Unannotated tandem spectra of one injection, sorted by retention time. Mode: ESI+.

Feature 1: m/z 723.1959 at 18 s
104.0708 ... 47
381.0793 ... 1000
382.0821 ... 120
383.0783 ... 99
622.0275 ... 115

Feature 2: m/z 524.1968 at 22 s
119.0489 ... 82
123.0425 ... 113
136.0749 ... 967
137.0788 ... 50
147.0415 ... 62
165.0547 ... 934
166.0578 ... 55
182.0812 ... 1000
183.0849 ... 281
261.0256 ... 65
270.0934 ... 259
365.0986 ... 50

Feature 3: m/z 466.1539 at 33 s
181.0699 ... 194
182.0704 ... 35
417.0940 ... 76
466.1541 ... 1000

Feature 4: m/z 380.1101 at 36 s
138.0658 ... 202
181.0708 ... 1000
182.0747 ... 97
202.0451 ... 46
203.0534 ... 740
219.0198 ... 60
221.0626 ... 177
237.0289 ... 132
255.0387 ... 240
273.0497 ... 628
274.0505 ... 55

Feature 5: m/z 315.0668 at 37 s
105.0334 ... 44
132.9861 ... 123
135.0020 ... 1000
141.1051 ... 45
149.0625 ... 82
181.0727 ... 268
261.0585 ... 93

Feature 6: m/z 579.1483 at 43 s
181.0711 ... 1000
182.0736 ... 60
203.0522 ... 98
237.0279 ... 51
255.0394 ... 84
273.0508 ... 309
311.0612 ... 76
379.0086 ... 45
399.0823 ... 127
400.0903 ... 48
403.1110 ... 63
417.0920 ... 696
418.0920 ... 125
435.1048 ... 120

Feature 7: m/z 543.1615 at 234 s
146.0597 ... 1000
147.0630 ... 90
174.0548 ... 352
192.0657 ... 204
318.0969 ... 41

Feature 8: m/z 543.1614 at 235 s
146.0593 ... 1000
147.0638 ... 97
174.0543 ... 328
175.0579 ... 52
192.0646 ... 201

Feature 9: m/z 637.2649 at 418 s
228.9834 ... 66
339.2872 ... 87
363.2501 ... 60
391.0340 ... 51
457.2027 ... 141
475.2149 ... 1000
476.2200 ... 173
493.2262 ... 80
637.2673 ... 506

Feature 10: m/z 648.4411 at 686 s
647.4249 ... 485
647.7560 ... 471
648.1092 ... 634
648.3633 ... 45
648.4383 ... 1000
648.7745 ... 825

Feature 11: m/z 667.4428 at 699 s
135.0031 ... 51
447.2935 ... 50
667.4493 ... 1000

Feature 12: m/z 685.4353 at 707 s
158.9636 ... 6
685.4357 ... 1000

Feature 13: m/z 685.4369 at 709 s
685.3021 ... 11
685.4370 ... 1000

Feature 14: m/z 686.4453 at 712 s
134.9992 ... 37
510.3331 ... 37
670.7816 ... 44
671.1174 ... 73
683.4303 ... 67
684.4360 ... 43
686.4510 ... 1000

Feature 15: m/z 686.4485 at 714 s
135.0018 ... 97
216.9209 ... 45
452.2841 ... 44
671.1165 ... 48
671.7896 ... 37
683.4388 ... 62
686.4489 ... 1000

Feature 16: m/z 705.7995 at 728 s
423.7657 ... 47
452.2940 ... 47
641.4883 ... 53
690.1317 ... 42
690.4700 ... 72
705.7997 ... 1000

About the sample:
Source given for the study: food metagenome
MS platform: maXis
Study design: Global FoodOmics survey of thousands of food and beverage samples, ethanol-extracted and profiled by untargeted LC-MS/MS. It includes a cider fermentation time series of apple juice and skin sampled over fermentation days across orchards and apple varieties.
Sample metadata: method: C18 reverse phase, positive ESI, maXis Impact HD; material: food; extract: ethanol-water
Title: GFOP - Food - Plate1-26;28
